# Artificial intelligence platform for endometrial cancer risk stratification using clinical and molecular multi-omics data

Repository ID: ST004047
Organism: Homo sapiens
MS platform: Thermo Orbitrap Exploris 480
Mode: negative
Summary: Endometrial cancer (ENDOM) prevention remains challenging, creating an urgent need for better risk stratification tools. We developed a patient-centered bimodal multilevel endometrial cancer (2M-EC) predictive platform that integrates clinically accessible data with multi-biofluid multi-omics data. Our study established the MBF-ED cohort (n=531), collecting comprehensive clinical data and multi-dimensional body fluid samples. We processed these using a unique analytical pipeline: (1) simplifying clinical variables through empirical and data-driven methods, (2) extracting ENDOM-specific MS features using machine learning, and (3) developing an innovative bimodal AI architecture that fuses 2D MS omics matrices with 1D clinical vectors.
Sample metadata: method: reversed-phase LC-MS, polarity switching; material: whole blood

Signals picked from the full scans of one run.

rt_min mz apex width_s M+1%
5.78 494.193 1.3e6 4 35
5.78 429.195 1.2e6 5 26
5.79 509.275 1.3e6 5 31
5.79 141.020 9.3e5 9 9
5.79 227.071 7.8e5 3 -
5.80 445.190 2.6e6 6 22
5.83 187.134 1.2e6 5 11
5.83 155.071 1.0e6 5 -
5.84 146.966 5.9e6 33 -
5.84 439.161 1.6e6 4 25
5.84 479.228 1.1e6 4 26
5.86 397.168 6.7e5 3 -
5.87 249.113 3.5e6 3 15
5.87 331.059 2.5e6 4 15
5.87 241.106 2.4e6 3 11
5.87 205.123 1.2e6 3 -
5.87 244.080 1.1e6 3 -
5.88 243.033 2.7e6 4 10
5.88 225.113 1.0e6 4 -
5.89 223.095 1.4e6 4 -
5.89 231.064 1.3e6 3 -
5.89 183.103 8.1e5 6 -
5.90 477.234 1.3e6 5 20
5.90 199.134 1.2e6 5 -
5.90 488.192 1.0e6 6 -
5.90 615.245 9.2e5 5 39
5.90 443.174 8.6e5 4 28
5.90 300.965 7.0e5 7 -
5.91 148.956 4.3e6 3 9
5.91 121.066 3.0e6 3 8
5.91 79.957 7.0e5 3 -
5.92 526.213 3.5e6 6 53
5.92 235.095 2.0e6 3 -
5.92 543.280 1.5e6 4 35
5.92 151.113 7.5e5 3 -
5.94 286.000 4.1e6 5 9
5.94 412.963 3.3e6 4 14
5.94 549.195 2.3e6 3 26
5.94 464.301 2.1e6 5 27
5.94 631.240 7.4e5 8 42
5.94 425.034 7.3e5 3 -
5.94 647.235 6.2e5 11 43
5.94 132.030 6.1e5 9 -
5.95 433.208 2.5e6 3 23
5.95 246.910 2.4e6 7 12
5.95 274.948 1.6e6 7 10
5.95 346.941 1.3e6 6 -
5.95 283.975 1.2e6 3 -
5.95 185.118 1.2e6 5 -
5.95 406.883 1.2e6 5 -
5.95 281.977 1.1e6 3 -
5.95 250.904 1.0e6 6 -
5.95 597.091 9.1e5 3 -
5.95 354.955 9.0e5 7 -
5.95 241.098 8.8e5 5 -
5.95 616.826 6.5e5 3 -
5.95 614.829 6.4e5 4 -
5.95 436.958 6.3e5 6 -
5.95 330.963 6.0e5 7 -
5.96 148.956 5.6e6 3 7
5.96 465.156 1.9e6 5 23
5.96 277.923 1.7e6 7 -
5.96 529.265 1.6e6 4 29
5.96 468.131 1.6e6 4 22
5.96 96.970 1.5e6 69 -
5.96 595.093 1.4e6 3 -
5.96 194.036 1.3e6 4 -
5.96 256.939 1.3e6 7 -
5.96 269.139 1.2e6 4 -
5.96 352.957 9.9e5 7 -
5.96 319.663 8.8e5 5 45
5.96 258.936 8.2e5 7 -
5.96 348.937 7.9e5 7 -
5.96 583.294 7.8e5 3 -
5.97 437.149 2.5e6 3 22
5.97 119.947 7.6e5 13 -
5.97 407.280 7.1e5 4 -
5.97 478.198 6.8e5 5 24
5.98 541.265 5.4e6 4 28
5.98 169.123 3.8e6 5 12
5.98 291.083 3.1e6 3 14
5.98 479.228 1.8e6 4 30
5.98 435.199 9.0e5 11 55
5.98 187.134 8.1e5 5 -
5.98 503.337 6.5e5 4 29
5.99 443.210 1.3e6 5 -
5.99 207.066 7.4e5 4 -
5.99 505.146 6.8e5 5 28
6.00 343.085 1.6e6 4 18
6.00 250.142 9.0e5 3 -
6.01 383.687 3.7e6 5 42
6.01 517.301 1.4e6 3 35
6.01 443.175 7.9e5 4 20
6.02 89.024 6.8e6 7 -
6.02 200.129 2.6e6 3 10
6.02 229.017 2.1e6 5 11
6.04 335.223 9.5e5 3 22
6.04 481.244 6.7e5 5 29
6.05 629.224 9.0e5 7 37
6.05 469.162 8.9e5 4 30
6.05 583.294 7.0e5 4 -
6.06 171.103 1.8e6 7 12
6.06 282.171 1.1e6 4 -
6.07 100.934 4.8e6 9 -
6.07 273.077 3.5e6 4 16
6.07 202.087 1.6e6 4 13
6.07 239.090 9.2e5 5 -
6.07 173.118 8.7e5 5 -
6.07 257.129 6.8e5 9 -
6.08 253.135 6.4e6 6 18
6.08 89.024 6.0e6 7 -
6.08 225.113 5.3e6 7 13
6.08 197.079 2.8e6 3 -
6.08 319.106 1.2e6 6 -
6.08 247.095 1.1e6 6 14
6.08 375.015 7.5e5 4 -
6.09 239.129 3.9e6 3 13
6.09 333.185 2.7e6 4 17
6.09 360.196 2.5e6 3 20
6.09 622.323 1.1e6 5 44
6.09 469.187 6.7e5 4 -
6.10 275.090 2.9e6 3 14
6.10 170.985 2.9e6 4 8
6.10 425.254 9.4e5 4 23
6.10 201.113 7.1e5 5 -
6.10 427.179 6.4e5 5 27
6.10 331.191 6.1e5 6 -
6.10 314.197 6.1e5 5 -
6.11 597.235 4.5e6 7 41
6.11 310.658 2.7e6 6 35
6.11 299.104 1.5e6 6 -
6.11 619.217 1.1e6 7 -
6.11 211.134 1.1e6 7 -
6.12 169.123 1.7e6 4 -
6.12 309.100 1.3e6 6 22
6.12 265.137 7.5e5 5 27
6.13 201.026 2.5e6 30 -
6.13 352.086 1.5e6 5 21
6.13 286.115 1.2e6 7 36
6.13 211.025 8.6e5 4 -
6.13 333.207 7.9e5 10 -
6.13 127.076 6.6e5 5 -
6.15 329.160 2.8e6 4 19
6.15 195.139 1.8e6 5 15
6.15 181.123 1.1e6 8 -
6.15 283.119 7.5e5 5 -
6.15 357.165 7.1e5 5 47
6.16 311.666 5.8e6 5 35
6.16 413.200 4.2e6 5 22
6.16 301.119 3.8e6 5 15
6.16 599.251 3.4e6 5 35
6.16 197.020 2.8e6 4 -
6.16 467.192 2.6e6 4 25
6.16 621.232 1.2e6 4 37
6.16 199.134 1.1e6 4 14
6.16 429.195 8.5e5 5 23
6.16 229.144 8.4e5 3 -
6.16 198.113 7.4e5 3 -
6.17 464.302 3.2e6 3 27
6.17 624.339 1.8e6 6 30
6.17 185.118 1.4e6 7 -
6.17 126.996 1.0e6 4 -
6.17 646.320 9.3e5 6 37
6.17 376.115 7.2e5 4 -
6.18 539.250 5.0e6 4 32
6.18 267.016 3.0e6 7 29
6.18 255.114 2.7e6 15 18
6.18 421.060 1.8e6 4 19
6.18 462.286 1.4e6 6 36
6.18 357.100 1.0e6 3 -
6.19 285.989 4.5e6 3 -
6.19 453.086 2.0e6 8 25
6.19 291.083 1.7e6 3 -
6.19 340.000 8.4e5 4 -
6.19 132.030 7.5e5 3 -
6.20 219.139 6.5e6 3 14
6.20 555.024 3.4e6 8 24
6.20 337.039 3.1e6 4 14
6.20 240.913 2.7e6 4 -
6.20 345.132 2.7e6 3 22
6.20 525.270 2.1e6 4 30
6.20 242.910 1.9e6 4 -
6.20 511.255 9.9e5 5 35
6.20 285.124 9.4e5 5 -
6.20 218.131 8.3e5 3 -
6.20 613.230 8.3e5 7 37
6.20 401.200 8.2e5 5 -
6.20 443.171 7.7e5 3 34
6.20 257.082 7.5e5 5 -
6.20 645.220 6.9e5 6 34
6.20 297.124 6.6e5 5 -
6.21 335.649 5.1e6 6 40
6.21 225.077 3.5e6 4 15
6.21 271.155 2.2e6 4 17
6.21 133.066 1.5e6 5 -
6.21 181.087 1.4e6 4 -
6.21 672.305 1.1e6 5 37
6.21 113.097 8.7e5 4 -
6.21 241.106 8.2e5 4 -
6.21 244.080 7.9e5 5 -
